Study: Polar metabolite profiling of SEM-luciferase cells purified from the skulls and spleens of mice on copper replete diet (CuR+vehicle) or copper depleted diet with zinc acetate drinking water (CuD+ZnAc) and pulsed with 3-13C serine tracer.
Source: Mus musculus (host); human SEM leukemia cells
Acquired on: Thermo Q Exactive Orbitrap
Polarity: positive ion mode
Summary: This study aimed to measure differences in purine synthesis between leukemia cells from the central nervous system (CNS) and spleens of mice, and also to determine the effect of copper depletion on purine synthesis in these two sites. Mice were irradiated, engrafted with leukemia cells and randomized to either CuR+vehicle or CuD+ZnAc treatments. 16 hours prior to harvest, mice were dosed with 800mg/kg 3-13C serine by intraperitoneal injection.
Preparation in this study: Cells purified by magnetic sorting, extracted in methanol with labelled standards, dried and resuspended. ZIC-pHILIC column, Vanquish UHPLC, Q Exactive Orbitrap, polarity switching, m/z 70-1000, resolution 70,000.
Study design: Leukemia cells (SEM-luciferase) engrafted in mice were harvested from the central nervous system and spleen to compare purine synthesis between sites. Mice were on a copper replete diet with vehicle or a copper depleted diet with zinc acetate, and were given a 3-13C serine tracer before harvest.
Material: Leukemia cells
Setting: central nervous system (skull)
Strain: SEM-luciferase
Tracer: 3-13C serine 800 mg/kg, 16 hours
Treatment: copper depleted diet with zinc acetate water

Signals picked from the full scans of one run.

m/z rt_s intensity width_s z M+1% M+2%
264.064 715 2.3e5 14 - - -
766.823 715 1.6e5 6 - - -
824.065 715 1.4e5 21 - - -
358.013 715 1.3e5 21 - - -
708.335 715 1.2e5 10 - - -
294.106 715 1.0e5 86 - - -
214.069 715 1.0e5 13 - - -
283.181 715 1.0e5 24 - - -
340.987 716 1.4e6 22 - - -
828.894 716 3.1e5 28 - - -
127.038 716 2.9e5 19 - - -
823.899 716 2.2e5 20 - - -
831.058 716 1.9e5 24 - - -
608.055 716 1.5e5 14 - - -
267.188 716 1.3e5 41 - - -
623.159 716 1.1e5 7 - - -
198.075 716 9.9e4 14 - - -
152.091 717 2.1e5 29 - - -
830.645 717 1.4e5 21 - - -
829.228 717 1.4e5 8 - - -
219.054 717 1.2e5 28 - - -
831.392 718 1.1e5 21 - - -
988.090 720 2.2e5 14 - - -
245.227 720 1.0e5 16 - - -
828.559 721 8.6e5 31 - - -
206.053 721 5.4e5 23 - - -
112.050 721 5.3e5 19 - - -
180.086 721 3.7e5 63 - - -
823.564 721 3.4e5 15 - - -
429.264 721 2.7e5 114 - - -
266.959 721 2.7e5 45 - - -
628.032 721 2.5e5 15 - - -
322.979 721 2.3e5 20 - - -
712.616 721 2.0e5 39 - - -
119.085 721 1.9e5 8 - - -
184.066 721 1.8e5 25 - - -
543.924 721 1.6e5 10 - - -
624.977 721 1.4e5 12 - - -
966.951 721 1.4e5 6 - - -
618.540 721 1.3e5 9 - - -
831.557 721 1.2e5 20 2 87 -
521.914 721 1.1e5 10 - - -
830.724 722 3.8e5 15 - - -
527.923 722 2.6e5 14 - - -
546.953 722 1.9e5 13 - - -
259.931 722 1.1e5 15 - - -
424.341 722 1.0e5 26 - - -
266.043 723 1.6e5 14 - - -
243.959 724 6.8e5 19 - - -
298.176 724 1.4e5 22 - - -
269.203 724 1.3e5 93 - - -
176.139 725 7.5e5 46 - - -
324.045 725 1.9e5 15 - - -
284.982 725 1.8e5 20 - - -
831.722 725 1.8e5 21 - - -
340.012 725 1.5e5 28 - - -
188.127 725 9.7e4 112 - - -
428.059 727 3.2e5 16 - - -
122.081 727 2.9e5 157 - - -
147.112 727 2.3e5 20 - - -
165.018 727 1.3e5 45 - - -
271.219 727 1.2e5 27 - - -
157.079 727 1.1e5 42 - - -
427.062 727 1.0e5 9 - - -
234.072 728 1.9e5 25 - - -
119.085 729 1.8e5 17 - - -
315.068 729 1.1e5 30 - - -
210.183 729 1.0e5 16 - - -
463.046 729 9.9e4 15 - - -
830.477 731 1.0e5 10 - - -
193.001 731 1.0e5 97 - - -
752.483 731 1.0e5 13 - - -
210.074 731 9.7e4 35 - - -
185.128 732 3.1e5 28 - - -
252.066 732 1.9e5 12 - - -
766.822 732 1.1e5 14 - - -
160.060 732 1.0e5 5 - - -
486.034 734 6.3e5 13 1 21 -
472.310 734 1.1e5 52 - - -
328.061 735 9.1e5 13 1 13 -
96.044 735 1.1e5 48 - - -
766.747 735 9.7e4 7 - - -
402.066 736 9.1e5 17 1 13 -
407.021 736 4.5e5 19 1 16 -
263.080 736 4.3e5 14 - - -
344.033 736 2.0e5 12 - - -
508.011 736 1.1e5 9 - - -
583.996 736 1.0e5 9 - - -
396.373 737 3.1e5 150 - - -
480.069 737 1.5e5 23 - - -
351.135 737 1.2e5 9 - - -
988.503 739 1.7e5 15 - - -
614.981 740 9.8e4 19 - - -
170.080 742 1.0e5 95 - - -
200.127 742 9.7e4 83 - - -
136.111 743 1.0e5 104 - - -
446.057 744 1.8e5 10 - - -
577.380 744 1.1e5 72 - - -
118.090 746 1.0e5 23 - - -
988.566 747 3.2e5 9 - - -
988.683 747 2.3e5 24 - - -
119.085 747 1.4e5 6 - - -
112.086 747 9.8e4 76 - - -
988.800 750 2.4e5 6 - - -
988.624 751 3.2e5 15 - - -
357.233 751 2.4e5 26 - - -
119.085 752 1.5e5 5 - - -
428.059 754 1.5e5 30 - - -
213.119 754 9.8e4 9 - - -
128.106 758 1.0e5 63 - - -
163.107 758 1.0e5 25 - - -
390.939 759 4.1e5 37 - - -
255.091 759 2.9e5 68 - - -
70.065 759 2.7e5 28 - - -
446.069 759 1.4e5 16 - - -
386.073 759 1.2e5 13 - - -
830.726 759 1.2e5 9 - - -
828.727 759 1.1e5 9 - - -
177.086 759 1.0e5 27 - - -
118.090 759 9.9e4 28 - - -
563.944 760 3.1e5 13 - - -
256.999 760 2.0e5 13 - - -
604.970 760 1.4e5 14 - - -
412.918 760 1.2e5 46 - - -
254.102 760 1.1e5 132 - - -
524.005 760 1.0e5 10 - - -
274.024 760 1.0e5 10 - - -
152.056 763 5.5e5 16 - - -
988.739 763 2.3e5 6 - - -
119.085 763 1.7e5 12 - - -
656.054 763 1.7e5 10 - - -
561.920 763 1.3e5 14 - - -
586.959 764 2.4e5 15 - - -
364.048 764 2.2e5 25 - - -
445.009 764 1.1e5 21 - - -
723.480 764 1.0e5 89 - - -
167.081 764 1.0e5 89 - - -
567.928 765 3.9e5 14 - - -
422.013 765 1.7e5 16 - - -
243.152 765 1.2e5 26 - - -
137.070 766 1.0e6 67 - - -
598.033 766 6.1e5 14 1 21 -
404.987 766 5.6e5 14 - - -
581.007 766 9.9e4 12 - - -
562.960 766 9.6e4 13 - - -
119.085 767 1.8e5 13 - - -
602.989 767 1.6e5 15 - - -
118.090 770 9.7e4 13 - - -
366.048 774 1.0e6 18 1 16 -
371.003 774 3.3e5 16 - - -
331.015 774 1.9e5 19 - - -
449.311 774 1.5e5 103 - - -
118.081 774 1.0e5 74 - - -
712.044 776 1.5e5 33 - - -
307.065 776 1.4e5 18 - - -
621.035 776 1.1e5 12 - - -
392.984 777 1.1e5 18 - - -
118.090 781 9.7e4 14 - - -
367.075 783 1.2e6 189 - - -
144.101 783 1.6e5 22 - - -
382.111 783 1.6e5 100 - - -
988.502 783 1.3e5 13 - - -
993.884 785 1.0e5 20 - - -
370.149 785 9.7e4 78 - - -
477.034 786 3.7e5 12 - - -
119.085 786 1.7e5 9 - - -
119.085 790 1.3e5 6 - - -
118.090 790 9.9e4 20 - - -
162.008 797 1.6e5 48 - - -
234.978 797 1.0e5 14 - - -
119.085 798 1.7e5 18 - - -
179.034 798 1.0e5 35 - - -
128.953 800 3.1e5 32 - - -
164.920 800 2.3e5 36 - - -
142.938 800 2.1e5 35 - - -
164.127 800 1.1e5 89 - - -
164.929 800 1.1e5 36 - - -
142.947 801 1.6e5 37 - - -
621.786 807 1.0e5 6 - - -
429.363 808 1.0e5 79 - - -
325.146 809 2.5e5 20 - - -
463.977 809 2.0e5 14 - - -
457.294 809 1.7e5 17 - - -
213.158 809 9.9e4 89 - - -
366.022 811 8.8e5 20 - - -
443.279 811 2.9e5 114 - - -
388.003 811 2.2e5 22 - - -
419.059 811 1.8e5 67 - - -
712.044 811 1.6e5 16 - - -
706.049 812 1.5e5 12 - - -
118.090 812 9.6e4 20 - - -
425.117 813 1.4e5 8 - - -
258.053 814 1.2e6 13 1 11 -
681.069 814 3.3e5 9 - - -
621.535 814 2.6e5 5 - - -
73.902 814 2.4e5 8 - - -
339.087 814 2.0e5 10 - - -
152.033 814 1.7e5 13 - - -
73.901 814 1.7e5 8 - - -
156.028 814 1.4e5 16 - - -
473.235 814 1.4e5 109 - - -
381.996 814 1.3e5 19 - - -
469.101 814 1.2e5 7 - - -
299.076 814 1.1e5 8 - - -
785.047 814 1.1e5 10 - - -
734.949 814 9.7e4 14 - - -
212.053 815 1.1e6 13 1 13 -
380.111 815 1.1e6 9 1 18 -
687.077 815 4.8e5 12 1 29 -
660.138 815 3.5e5 9 1 30 -
166.049 815 2.2e5 14 - - -
176.033 815 2.1e5 13 - - -
222.036 815 2.0e5 14 - - -
463.070 815 1.7e5 14 - - -
422.013 815 1.1e5 12 - - -
240.046 816 4.2e5 12 - - -
779.214 816 2.1e5 31 - - -
119.085 816 2.0e5 12 - - -
659.945 816 1.8e5 8 - - -
138.018 816 1.5e5 10 - - -
312.264 816 1.0e5 97 - - -
120.044 816 1.0e5 34 - - -
268.037 816 1.0e5 13 - - -
185.091 816 9.6e4 89 - - -
555.113 818 1.9e5 12 - - -
709.058 818 1.1e5 9 - - -
348.055 818 1.1e5 16 - - -
367.025 818 9.9e4 19 - - -
660.022 819 1.7e5 24 - - -
779.942 820 3.1e5 21 - - -
258.102 820 2.8e5 23 - - -
147.105 821 3.1e5 9 - - -
618.165 821 1.5e5 9 - - -
708.454 821 1.5e5 30 - - -
588.097 821 1.5e5 7 - - -
411.355 821 1.2e5 164 - - -
420.296 821 9.7e4 83 - - -
659.790 822 2.4e5 17 - - -
857.040 822 1.8e5 16 - - -
240.239 822 1.4e5 217 - - -
194.084 822 1.4e5 30 - - -
709.854 822 1.2e5 24 - - -
752.483 822 1.1e5 60 - - -
118.090 822 1.1e5 16 - - -
204.132 822 1.0e5 8 - - -
993.282 822 9.8e4 8 - - -
665.431 822 9.7e4 78 - - -
715.111 823 4.3e5 6 - - -
715.194 823 2.3e5 23 - - -
714.860 825 1.1e6 22 - - -
779.396 825 6.7e5 24 - - -
857.341 825 3.4e5 17 - - -
213.096 825 2.4e5 29 - - -
659.714 825 2.3e5 10 - - -
659.560 825 1.6e5 30 - - -
952.164 825 1.3e5 6 - - -
130.090 825 9.9e4 13 - - -
714.610 827 1.2e6 40 - - -
129.102 827 1.1e6 21 - - -
191.102 827 5.1e5 20 - - -
779.852 827 3.7e5 20 - - -
952.385 827 3.3e5 5 3 97 -
712.187 827 1.7e5 38 - - -
101.107 827 1.5e5 15 - - -
617.915 827 1.3e5 15 - - -
110.071 827 1.0e5 36 - - -
715.028 828 6.2e5 10 - - -
779.760 828 5.6e5 21 - - -
358.184 828 5.4e5 15 - - -
857.241 828 3.5e5 16 - - -
952.498 828 3.0e5 13 - - -
257.227 828 2.9e5 37 - - -
857.140 828 2.4e5 21 2 161 -
659.868 828 2.3e5 21 - - -
154.123 828 2.1e5 21 - - -
621.661 828 1.4e5 15 - - -
131.085 828 1.0e5 12 - - -
857.541 829 3.3e5 21 - - -
293.208 829 2.9e5 14 - - -
119.085 829 1.6e5 12 - - -
953.055 829 1.4e5 12 - - -
275.198 829 1.1e5 10 - - -
169.094 830 8.3e5 20 - - -
857.441 830 6.1e5 15 - - -
148.109 830 6.0e5 20 - - -
399.122 830 2.9e5 27 - - -
112.075 830 2.2e5 22 - - -
952.274 830 2.1e5 15 3 130 -
952.830 830 1.7e5 28 - - -
147.122 830 1.4e5 14 - - -
136.099 830 1.2e5 14 - - -
714.526 832 1.3e6 26 - - -
191.076 832 1.0e6 21 1 8 -
714.443 832 9.2e5 23 2 76 -
779.487 832 8.3e5 35 - - -
779.669 832 7.6e5 28 - - -
779.578 832 7.1e5 35 - - -
779.306 832 4.8e5 19 - - -
245.228 832 4.2e5 22 - - -
147.107 832 4.0e5 13 - - -
146.165 832 4.0e5 48 - - -
359.147 832 2.6e5 14 - - -
147.120 832 1.8e5 19 - - -
147.160 832 1.5e5 21 - - -
289.034 832 1.4e5 22 - - -
713.192 832 1.2e5 13 - - -
216.193 832 9.7e4 25 - - -
267.054 833 1.3e5 22 - - -
130.081 834 9.9e4 17 - - -
617.790 835 1.2e5 16 - - -
157.079 835 9.9e4 30 - - -
659.945 836 2.3e5 20 - - -
189.172 836 9.8e4 45 - - -
712.474 836 9.6e4 21 - - -
714.359 839 4.0e5 27 - - -
659.636 839 2.1e5 22 - - -
706.193 839 2.0e5 8 - - -
952.942 839 1.6e5 23 - - -
780.034 840 1.8e5 4 - - -
119.085 840 1.7e5 23 - - -
618.040 840 1.2e5 21 - - -
366.048 841 3.0e5 19 - - -
231.065 841 1.3e5 31 - - -
659.714 842 1.9e5 16 - - -
118.090 843 1.1e5 31 - - -
179.034 846 1.2e5 33 - - -
710.940 847 1.0e5 16 - - -
175.109 848 4.7e5 20 - - -
117.113 849 1.3e5 172 - - -
128.070 853 6.2e5 62 - - -
70.065 853 2.7e5 12 - - -
828.058 853 2.0e5 23 2 60 -
706.049 853 1.1e5 21 - - -
621.159 854 1.8e5 40 - - -
660.022 854 1.3e5 8 - - -
618.165 856 1.2e5 13 - - -
112.086 856 1.2e5 53 - - -
158.092 857 1.1e6 28 - - -
715.111 857 3.2e5 3 - - -
219.105 857 2.5e5 21 - - -
157.169 857 2.2e5 124 - - -
617.914 857 1.9e5 10 - - -
138.105 857 1.7e5 30 - - -
708.480 857 1.4e5 22 - - -
617.789 857 1.2e5 7 - - -
659.637 857 1.1e5 6 - - -
130.097 858 5.2e5 27 - - -
70.065 858 3.7e5 10 - - -
779.851 860 2.2e5 9 - - -
429.015 860 1.3e5 16 - - -
207.107 861 1.9e5 19 - - -
157.108 861 1.8e5 21 - - -
175.135 861 1.5e5 14 - - -
122.084 861 1.2e5 23 - - -
709.856 861 1.1e5 12 - - -
177.125 861 9.9e4 17 - - -
185.120 861 9.7e4 13 - - -
219.079 862 4.0e5 23 - - -
175.128 862 3.1e5 26 - - -
175.106 862 2.3e5 20 - - -
175.133 862 1.5e5 22 - - -
253.090 862 1.2e5 26 - - -
197.100 863 9.7e5 24 - - -
184.123 863 6.5e5 27 - - -
428.011 863 5.9e5 17 - - -
184.129 863 2.5e5 23 - - -
659.713 863 1.6e5 8 - - -
127.097 863 1.2e5 28 - - -
175.182 865 1.7e5 14 - - -
119.085 865 1.6e5 13 - - -
830.561 865 9.8e4 14 - - -
827.890 867 1.6e5 17 - - -
177.118 867 1.2e5 22 - - -
167.103 867 1.1e5 31 - - -
710.475 869 1.9e5 9 - - -
617.788 869 1.5e5 6 - - -
368.297 869 9.7e4 35 - - -
857.442 870 1.1e5 16 - - -
618.289 876 1.1e5 14 - - -
521.031 877 2.4e5 15 1 28 -
443.279 877 1.3e5 59 - - -
429.264 877 1.2e5 55 - - -
119.085 878 2.0e5 12 - - -
712.188 883 1.1e5 12 - - -
190.137 890 2.3e5 25 - - -
175.112 890 1.5e5 11 - - -
179.034 891 1.0e5 42 - - -
828.559 892 1.1e5 33 - - -
118.082 892 9.8e4 9 - - -
618.040 915 1.6e5 8 - - -
119.085 916 2.2e5 34 - - -
434.931 917 1.7e5 18 - - -
709.615 917 1.5e5 9 - - -
456.912 918 3.8e5 21 1 16 -
118.090 918 1.1e5 76 - - -
429.976 921 2.5e5 19 - - -
554.871 924 1.0e5 25 - - -
119.085 925 1.9e5 9 - - -
119.085 931 2.1e5 6 - - -
621.661 936 1.2e5 14 - - -
